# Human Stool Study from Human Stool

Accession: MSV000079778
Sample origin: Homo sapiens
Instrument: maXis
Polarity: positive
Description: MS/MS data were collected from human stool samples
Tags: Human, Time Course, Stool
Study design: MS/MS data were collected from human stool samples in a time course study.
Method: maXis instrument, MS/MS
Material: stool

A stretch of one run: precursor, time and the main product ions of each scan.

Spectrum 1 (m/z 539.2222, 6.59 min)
strong (>30%): 165.1309 173.0666 192.0817 194.0963 207.0921 225.1037 226.1007 235.0986 236.0975 237.1118 261.1013 305.1285 323.1427 333.1328 449.1873 475.1999
medium (5-30%): 190.1158 251.1737

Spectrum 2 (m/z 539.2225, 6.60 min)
strong (>30%): 133.0883 171.0706 192.0818 193.0652 207.0959 225.1034 235.0993 237.1135 305.1344 323.1412 395.1645
medium (5-30%): 168.1060 177.1142 194.1007 195.0812 236.1024 377.1543 405.1683

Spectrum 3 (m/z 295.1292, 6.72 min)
strong (>30%): 107.0490 121.0644 147.0797
medium (5-30%): 121.0995 131.0482 131.9750 133.0648 140.9975 145.0674 149.0585 171.0800 173.0574 183.0537 184.0771 186.0592 188.0721 220.1269 277.1141

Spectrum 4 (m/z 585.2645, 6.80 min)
strong (>30%): 297.1186 299.1353
medium (5-30%): 124.0801 133.0853 166.0856 175.0849 177.1155 189.0415 255.1037 279.1084 290.0799 298.1273 300.1405 301.1570 480.2120 570.2649 583.2620 585.2692

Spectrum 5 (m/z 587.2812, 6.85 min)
strong (>30%): 299.1346 300.1368 587.2809
medium (5-30%): 124.0729 126.0885 133.0854 146.0935 177.1114 221.1151 225.0935 229.1236 271.1419 297.1198 298.1311 301.1413 455.1897 464.2184 585.2672

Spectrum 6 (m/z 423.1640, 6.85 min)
strong (>30%): 207.0896
medium (5-30%): 130.0671 145.0661 146.0872 159.1195 171.0673 180.0789 181.0757 190.0636 192.0734 205.0760 206.0762 208.0903 231.1035 235.0978 241.0738 257.1484 397.2064

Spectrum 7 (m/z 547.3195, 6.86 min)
strong (>30%): 255.1473 422.2383 423.2394
medium (5-30%): 121.0837 133.0810 147.0416 179.9946 180.1036 256.1465 259.1189 278.1038 321.1524 362.2292 409.1245 424.2562 435.2559 545.3465 547.3231

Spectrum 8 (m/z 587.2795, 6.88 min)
strong (>30%): 299.1376 587.2812
medium (5-30%): 137.0582 146.0749 177.1047 178.0699 188.1093 199.0769 253.1298 297.1185 300.1438 329.1856 400.1212 404.8908 405.1807 569.2637 573.3576 585.2689

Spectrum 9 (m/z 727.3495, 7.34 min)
strong (>30%): 180.1012 207.0916
medium (5-30%): 136.0708 155.0697 180.1433 181.1072 191.0723 192.0793 208.0976 235.0972 294.0818 305.1851 341.1791 377.1507 379.1517 405.1588 423.1731 425.1730

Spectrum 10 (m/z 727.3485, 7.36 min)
strong (>30%): 180.1018 207.0914
medium (5-30%): 126.0961 181.1077 192.0819 208.0938 235.0995 305.1855 341.1775 365.1544 377.1566 378.1478 405.1536 407.1544 423.1662 424.1642 425.1688 712.3573

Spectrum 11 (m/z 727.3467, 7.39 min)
strong (>30%): 180.1024
medium (5-30%): 171.0698 177.0614 181.1024 192.0777 206.0490 207.0918 235.0950 337.2316 348.1614 377.1527 378.1598 405.1532 406.1635 413.2716 423.1642 433.1155 543.2328

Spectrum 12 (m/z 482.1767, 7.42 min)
strong (>30%): 270.1414 271.1465 482.1758
medium (5-30%): 115.0405 121.1028 181.1066 231.0672 282.1436 299.1414 300.1399 311.1896 378.1221 386.1977 422.1630 452.2189 464.1634 465.1712 467.2121
